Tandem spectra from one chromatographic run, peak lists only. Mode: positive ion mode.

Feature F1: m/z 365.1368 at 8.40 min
365.1361 <100%> 363.1536 <6%> 363.2143 <5%> 329.2031 <5%> 137.0969 <4%>
205.1952 <4%> 307.1440 <4%> 177.0852 <3%> 291.2427 <3%> 305.1689 <3%>
345.1981 <3%> 195.0921 <3%> 178.0654 <3%> 293.1390 <3%>

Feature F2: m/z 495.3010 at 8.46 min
495.3022 <100%> 493.2383 <12%> 165.0490 <9%> 165.1689 <8%> 493.3394 <8%>
189.0897 <8%> 367.1742 <7%> 159.0409 <7%> 189.1122 <6%> 459.4184 <6%>
238.1932 <6%> 325.1656 <5%> 373.2345 <5%> 435.3712 <5%>

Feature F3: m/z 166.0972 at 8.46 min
166.0975 <100%> 165.1066 <27%> 166.2552 <7%>

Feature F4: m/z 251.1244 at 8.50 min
251.1242 <100%> 123.0379 <28%> 195.0974 <28%> 211.0561 <19%> 194.1136 <19%>
193.1246 <17%> 127.9630 <10%>

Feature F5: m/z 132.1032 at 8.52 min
132.1040 <100%> 86.0977 <31%> 121.9699 <15%> 88.1058 <5%>

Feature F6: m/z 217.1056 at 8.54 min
217.1062 <100%> 175.1284 <17%> 90.9798 <15%>

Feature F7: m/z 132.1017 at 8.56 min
132.1043 <100%> 86.0976 <24%> 87.0977 <24%> 121.9633 <7%>

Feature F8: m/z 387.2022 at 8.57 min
387.2023 <100%> 339.3349 <42%> 339.3630 <28%> 312.1510 <26%> 385.1974 <25%>
139.0744 <23%> 195.0957 <21%> 385.2892 <20%> 111.0854 <18%> 368.3859 <18%>
223.0861 <17%> 323.2138 <16%> 223.1355 <14%> 351.8343 <11%>

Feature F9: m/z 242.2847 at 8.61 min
242.2862 <100%> 241.1032 <16%> 241.2390 <11%> 241.0438 <6%> 242.2129 <6%>
242.1029 <6%>

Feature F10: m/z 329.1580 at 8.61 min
270.2903 <100%> 327.2093 <80%> 288.0855 <73%> 124.0811 <60%> 327.2456 <59%>
208.1273 <56%> 312.1854 <53%> 197.0709 <52%> 267.2304 <52%> 267.1561 <46%>
273.1693 <46%> 271.1188 <42%> 327.2918 <14%>

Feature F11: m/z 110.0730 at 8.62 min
110.0726 <100%> 109.0767 <71%>

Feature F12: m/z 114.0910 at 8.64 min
114.0913 <100%> 97.0817 <36%>

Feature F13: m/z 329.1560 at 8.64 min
329.1593 <100%> 327.1857 <22%> 311.2059 <20%> 107.0307 <19%> 183.0635 <16%>
291.2341 <15%> 237.9472 <15%> 107.0841 <14%> 251.0031 <13%> 268.8943 <11%>
286.0784 <10%> 327.2426 <3%>

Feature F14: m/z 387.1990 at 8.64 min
385.2534 <100%> 339.3418 <53%> 253.0761 <44%> 171.1403 <41%> 385.1876 <41%>
225.0924 <38%> 179.1087 <35%> 169.0865 <34%> 331.2331 <33%> 255.1207 <31%>
123.0432 <29%> 209.0787 <29%> 341.1978 <28%> 368.0961 <26%>

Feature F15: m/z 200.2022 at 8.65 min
200.2030 <100%> 177.9566 <23%>

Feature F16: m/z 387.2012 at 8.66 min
385.1779 <100%> 143.1073 <44%> 109.0977 <43%> 385.2202 <41%> 169.1221 <41%>
339.3392 <34%> 255.1186 <33%> 343.1172 <33%> 209.1101 <32%> 285.0830 <31%>
304.3105 <30%> 203.1096 <29%> 255.0861 <29%> 368.3736 <27%>

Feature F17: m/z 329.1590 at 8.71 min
329.1579 <100%> 183.0686 <25%> 207.1201 <18%> 151.1521 <15%> 327.1889 <15%>
238.1840 <13%> 111.0820 <12%> 251.1325 <12%> 199.1007 <9%> 213.1520 <9%>
253.0009 <6%> 327.3921 <4%>

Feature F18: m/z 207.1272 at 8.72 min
165.1070 <100%> 189.7134 <31%>

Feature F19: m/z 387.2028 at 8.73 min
385.2612 <100%> 387.2030 <67%> 124.0847 <25%> 349.2352 <23%> 322.3086 <23%>
313.0968 <22%> 137.0925 <21%> 385.1793 <20%> 358.8065 <19%> 187.1461 <18%>
278.0091 <18%> 342.2028 <11%> 367.1123 <11%> 188.1342 <8%>

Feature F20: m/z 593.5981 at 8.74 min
310.3128 <100%> 593.6069 <53%> 311.3138 <29%> 327.3387 <24%> 309.3295 <16%>
337.1141 <10%> 181.0884 <8%> 467.9625 <8%> 576.5712 <8%> 431.1210 <8%>
98.0828 <8%> 236.2316 <7%> 278.1853 <7%> 111.1160 <6%>

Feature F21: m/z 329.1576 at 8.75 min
329.1575 <100%> 327.2471 <48%> 327.1811 <32%> 269.2123 <28%> 197.9655 <23%>
263.8824 <23%> 97.0581 <22%> 201.1488 <21%> 255.1350 <20%> 302.1505 <16%>
195.0944 <12%> 327.2879 <11%> 283.1461 <9%> 91.0594 <4%>

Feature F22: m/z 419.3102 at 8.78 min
149.0252 <100%> 127.1470 <67%> 239.1487 <33%> 85.1034 <31%> 373.2810 <30%>
417.3227 <28%> 345.1859 <27%> 330.2717 <24%> 402.1606 <24%> 293.1825 <22%>
381.0891 <21%> 344.3011 <21%> 419.3147 <21%> 349.1819 <20%>

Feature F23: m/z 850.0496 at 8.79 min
808.0048 <100%> 850.0505 <57%> 809.0089 <23%> 359.9505 <14%> 543.9760 <7%>
675.9860 <7%> 133.0894 <5%> 203.1310 <5%> 359.0410 <5%> 299.9215 <4%>
635.9850 <4%> 115.0761 <4%> 468.3796 <4%> 655.9874 <4%>

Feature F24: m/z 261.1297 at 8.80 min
261.1332 <100%> 129.0701 <24%> 246.0977 <19%>

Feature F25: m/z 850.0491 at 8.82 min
808.0045 <100%> 850.0522 <45%> 675.9800 <15%> 809.0054 <14%> 543.9584 <9%>
248.9229 <5%> 635.9617 <5%> 563.9761 <5%> 472.9488 <3%> 245.9338 <3%>

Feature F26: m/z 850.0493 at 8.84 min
808.0027 <100%> 850.0480 <54%> 808.9982 <24%> 675.9747 <16%> 696.0038 <6%>
175.9926 <6%> 319.9258 <5%> 655.9794 <5%> 227.9282 <4%> 359.9398 <4%>
451.9572 <4%> 563.9659 <4%> 543.9550 <3%> 320.9115 <3%>

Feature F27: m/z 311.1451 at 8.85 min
309.1678 <100%> 138.0668 <99%> 293.1698 <83%> 265.2425 <82%> 309.1269 <74%>
270.2859 <71%> 212.1749 <68%> 253.1090 <65%> 125.0970 <63%> 252.1247 <61%>
292.2422 <59%> 240.1442 <51%>

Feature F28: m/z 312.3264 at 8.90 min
253.1489 <100%> 175.1430 <78%> 193.0834 <78%> 293.2169 <74%> 230.1427 <73%>
231.1391 <68%> 193.1547 <66%> 270.2856 <64%> 293.1704 <61%> 214.1466 <51%>
189.1271 <50%> 193.0011 <39%> 294.2420 <18%>

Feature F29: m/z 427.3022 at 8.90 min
103.0764 <100%> 425.2945 <88%> 165.0879 <85%> 111.1220 <79%> 425.2277 <77%>
109.1029 <67%> 351.8038 <64%> 272.2400 <62%> 101.0658 <55%> 249.1140 <55%>
246.1399 <48%> 183.9800 <46%> 99.0776 <45%> 159.1194 <41%>

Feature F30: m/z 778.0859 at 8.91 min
693.9933 <100%> 778.0830 <50%> 736.0302 <32%> 695.0146 <20%> 327.9839 <10%>
759.7520 <10%> 175.1340 <10%> 409.9388 <9%> 267.9959 <8%> 203.1297 <8%>
367.9820 <7%> 737.0774 <7%> 695.9894 <7%> 297.9309 <7%>

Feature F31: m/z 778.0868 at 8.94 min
693.9910 <100%> 778.0865 <37%> 736.0428 <28%> 694.9943 <19%> 561.9700 <12%>
297.9338 <9%> 367.9984 <8%> 581.9863 <7%> 737.0361 <7%> 317.9381 <6%>
358.9401 <6%> 429.9615 <6%> 233.1729 <5%> 294.9275 <5%>

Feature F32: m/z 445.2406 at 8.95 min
445.2390 <100%> 359.0271 <22%> 250.2489 <22%> 443.3491 <19%> 401.2634 <18%>
163.1519 <18%> 95.0881 <17%> 327.1681 <17%> 225.0379 <17%> 291.1297 <17%>
308.1892 <17%> 198.0825 <15%> 168.0395 <14%> 342.9691 <14%>

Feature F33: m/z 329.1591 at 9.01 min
329.1602 <100%> 252.2071 <14%> 327.3387 <13%> 115.0734 <12%> 183.0684 <12%>
327.1424 <11%> 213.1182 <11%> 232.1795 <10%> 271.2244 <10%> 282.2796 <10%>
251.2396 <9%> 195.0697 <9%> 273.1676 <9%> 280.9140 <9%>

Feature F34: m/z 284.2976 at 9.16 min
284.2936 <100%> 209.0905 <36%> 101.0617 <34%> 123.0801 <33%> 139.0782 <33%>
127.1110 <31%> 209.1876 <21%> 208.1474 <18%> 243.2526 <17%> 266.2582 <15%>
225.1519 <14%> 243.1324 <13%> 279.9011 <9%> 282.2754 <7%>

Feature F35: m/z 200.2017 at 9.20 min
200.2045 <100%> 137.9579 <13%>

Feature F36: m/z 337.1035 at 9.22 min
337.1025 <100%> 128.1062 <20%> 121.1033 <15%> 184.1643 <13%> 319.3051 <13%>
113.0926 <12%> 321.2468 <11%> 319.1992 <11%> 248.2041 <11%> 111.1199 <10%>
335.1880 <10%> 170.1589 <9%> 212.2041 <8%> 193.0738 <6%>

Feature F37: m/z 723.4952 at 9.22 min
663.4564 <100%> 664.4561 <59%> 551.3295 <46%> 495.2648 <36%> 383.1372 <29%>
439.2010 <25%> 607.3849 <23%> 496.2695 <17%> 327.0749 <15%> 608.3813 <11%>
440.2171 <11%> 665.4570 <10%> 685.4291 <10%> 251.0491 <9%>

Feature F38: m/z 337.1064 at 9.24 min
337.1042 <100%> 121.1053 <15%> 153.1359 <11%> 117.0978 <10%> 319.2849 <9%>
163.0762 <8%> 191.1811 <7%> 223.2068 <7%> 268.2618 <7%> 291.2249 <7%>
197.0850 <7%> 319.2491 <7%> 235.0950 <7%> 193.1175 <7%>

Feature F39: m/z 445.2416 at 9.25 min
445.2352 <100%> 167.0390 <32%> 253.1405 <20%> 169.1240 <17%> 288.0675 <15%>
359.2823 <15%> 213.1528 <14%> 189.0060 <14%> 325.9945 <14%> 429.2030 <13%>
443.3238 <13%> 341.1919 <12%> 359.0186 <12%> 400.2460 <10%>

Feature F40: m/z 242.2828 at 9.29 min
242.2866 <100%> 200.2126 <20%> 164.0790 <16%> 205.1221 <15%>

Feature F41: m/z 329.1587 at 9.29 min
329.1581 <100%> 155.1095 <30%> 276.1998 <27%> 174.9968 <23%> 327.1823 <22%>
204.8502 <20%> 288.0270 <20%> 137.0667 <19%> 136.0451 <18%> 313.1672 <17%>
269.1361 <16%> 161.1349 <15%> 271.2873 <12%> 99.0454 <6%>

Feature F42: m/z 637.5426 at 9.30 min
637.5378 <100%> 97.1036 <13%> 299.1703 <10%> 224.2367 <9%> 620.5851 <9%>
303.2364 <8%> 320.1734 <8%> 378.4057 <7%> 425.3803 <7%> 635.4476 <7%>
321.1980 <7%> 141.1245 <7%> 405.3849 <7%> 604.4796 <7%>

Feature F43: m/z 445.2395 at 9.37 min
445.2458 <100%> 429.0944 <36%> 209.1085 <32%> 399.2448 <29%> 443.2975 <28%>
443.4697 <22%> 389.2184 <21%> 339.1787 <19%> 359.0236 <19%> 149.0569 <16%>
307.1918 <16%> 121.0999 <14%> 405.2330 <14%> 265.1979 <11%>

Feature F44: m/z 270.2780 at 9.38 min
270.2746 <100%> 153.0876 <18%> 109.0651 <16%> 141.0877 <15%> 205.1610 <8%>
225.1387 <3%>

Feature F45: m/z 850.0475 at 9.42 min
808.0002 <100%> 850.0451 <48%> 809.0035 <16%> 675.9785 <11%> 233.1731 <7%>
117.0902 <6%> 543.9702 <5%> 563.9622 <5%> 245.9390 <4%> 523.9710 <4%>
359.9449 <3%> 655.9641 <3%>

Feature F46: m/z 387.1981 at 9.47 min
387.2029 <100%> 385.2965 <21%> 157.0830 <18%> 340.3543 <18%> 187.1151 <16%>
336.3046 <15%> 341.1964 <13%> 385.2511 <13%> 326.1700 <12%> 128.1085 <10%>
385.2085 <10%> 351.1973 <7%> 191.1644 <5%>

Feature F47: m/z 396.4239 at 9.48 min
396.4202 <100%> 363.2151 <12%> 119.0481 <11%> 297.1740 <11%> 271.2647 <10%>
323.1537 <10%> 394.1916 <10%> 394.3150 <10%> 299.1552 <9%> 167.1074 <8%>
169.0524 <8%> 161.1051 <7%> 380.4279 <6%> 124.0862 <5%>

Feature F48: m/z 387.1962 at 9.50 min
387.1999 <100%> 209.1504 <21%> 309.2825 <20%> 385.1961 <20%> 309.2013 <18%>
195.1413 <16%> 223.0551 <16%> 259.1284 <16%> 255.1507 <12%> 385.3118 <12%>
341.1965 <11%> 291.2687 <10%> 167.0556 <9%> 334.2107 <7%>

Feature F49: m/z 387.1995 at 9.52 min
385.2566 <100%> 385.2016 <75%> 385.2918 <69%> 251.0059 <68%> 131.0678 <53%>
134.0933 <49%> 297.0966 <44%> 294.1717 <34%> 311.1932 <34%> 223.0652 <30%>
297.0832 <30%> 267.1204 <28%> 385.0882 <27%> 113.0644 <27%>

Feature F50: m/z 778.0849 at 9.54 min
693.9916 <100%> 778.0876 <93%> 736.0366 <61%> 561.9669 <18%> 694.9976 <16%>
449.9665 <10%> 737.0380 <9%> 429.9520 <9%> 758.7440 <8%> 245.9358 <7%>
338.9442 <7%> 245.0084 <7%> 579.9788 <6%> 295.9406 <6%>

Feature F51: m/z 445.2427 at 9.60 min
359.0304 <100%> 175.0705 <80%> 101.0680 <77%> 169.0891 <72%> 151.1490 <70%>
157.0822 <67%> 180.1101 <60%> 443.3241 <57%> 227.1249 <56%> 367.2527 <54%>
226.0416 <48%> 239.1627 <43%> 283.2045 <43%> 341.1782 <20%>

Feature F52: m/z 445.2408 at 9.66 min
443.3404 <100%> 183.2088 <81%> 109.1044 <70%> 215.1243 <67%> 429.0916 <66%>
82.9890 <63%> 237.1476 <63%> 239.1252 <61%> 239.1629 <57%> 366.1412 <55%>
429.3717 <55%> 333.2522 <51%> 293.1763 <46%> 400.2216 <44%>

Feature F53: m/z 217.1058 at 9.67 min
217.1046 <100%> 125.0622 <8%> 175.1026 <7%>

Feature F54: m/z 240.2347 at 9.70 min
183.0988 <100%> 181.1233 <94%>

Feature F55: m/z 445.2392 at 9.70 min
445.2397 <100%> 443.3344 <32%> 183.2175 <26%> 399.2554 <26%> 95.0877 <22%>
85.1035 <20%> 111.0864 <16%> 197.1172 <15%> 119.0874 <14%> 443.1073 <14%>
367.1647 <13%> 307.1887 <13%> 153.0975 <13%> 215.1215 <12%>

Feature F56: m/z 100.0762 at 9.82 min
100.0766 <100%> 100.1124 <19%> 99.0515 <19%>

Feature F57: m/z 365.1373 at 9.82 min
365.1392 <100%> 363.2112 <24%> 159.1207 <23%> 189.0968 <18%> 166.9397 <16%>
172.1044 <15%> 149.0209 <14%> 313.1643 <13%> 123.0422 <12%> 305.1632 <9%>
309.2219 <9%> 347.2607 <9%>

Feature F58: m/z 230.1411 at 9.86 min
230.1376 <100%> 228.1600 <50%> 167.0716 <39%> 212.1718 <22%> 113.0969 <20%>
189.0879 <17%>

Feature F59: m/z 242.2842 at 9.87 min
242.2869 <100%> 225.1540 <16%> 182.0757 <16%> 200.0868 <16%> 115.0729 <15%>
101.0550 <8%>

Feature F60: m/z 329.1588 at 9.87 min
329.1544 <100%> 99.0426 <24%> 166.1347 <20%> 327.1411 <19%> 85.1033 <17%>
181.1631 <15%> 311.2316 <14%> 273.1349 <13%> 293.2410 <12%> 249.8862 <11%>
327.2016 <11%> 241.8706 <11%> 236.1401 <10%> 327.2306 <10%>

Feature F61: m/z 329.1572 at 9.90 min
329.1535 <100%> 207.1357 <49%> 327.1363 <39%> 100.0789 <34%> 282.2812 <33%>
123.0449 <29%> 284.8091 <27%> 189.0539 <27%> 327.2029 <26%> 211.1775 <23%>
311.2847 <19%> 264.8927 <18%> 309.9973 <11%> 309.0944 <10%>

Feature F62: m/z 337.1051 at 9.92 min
337.1057 <100%> 158.9626 <15%> 290.8807 <10%> 335.2199 <10%> 291.9011 <9%>
200.9568 <8%> 268.1326 <8%> 210.8773 <5%> 204.1717 <4%> 296.2165 <3%>
331.0513 <2%>

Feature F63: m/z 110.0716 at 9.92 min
110.0716 <100%> 97.0074 <10%>

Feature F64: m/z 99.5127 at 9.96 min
97.0092 <100%> 90.9491 <54%> 91.9011 <18%> 88.1183 <16%>

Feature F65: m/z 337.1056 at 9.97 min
337.1059 <100%> 115.0819 <7%> 313.8770 <6%> 163.0792 <6%> 282.1533 <6%>
230.8913 <5%> 314.8538 <5%> 230.1339 <5%> 190.9040 <5%> 274.9471 <4%>
270.8603 <4%> 288.8816 <4%> 172.8509 <4%> 150.8621 <4%>

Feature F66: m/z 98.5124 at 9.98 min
87.0042 <100%> 77.9983 <25%> 96.0082 <22%>

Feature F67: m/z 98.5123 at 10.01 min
87.0042 <100%> 96.0139 <77%> 89.9640 <22%> 95.0144 <21%> 90.0070 <19%>
88.9517 <18%>

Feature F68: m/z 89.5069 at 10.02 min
87.0045 <100%> 77.9993 <10%>

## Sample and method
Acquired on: maXis
Study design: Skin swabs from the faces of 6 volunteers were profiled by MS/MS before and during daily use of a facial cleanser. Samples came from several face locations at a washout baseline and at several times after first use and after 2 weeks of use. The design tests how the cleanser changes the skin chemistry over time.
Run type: blank
Title: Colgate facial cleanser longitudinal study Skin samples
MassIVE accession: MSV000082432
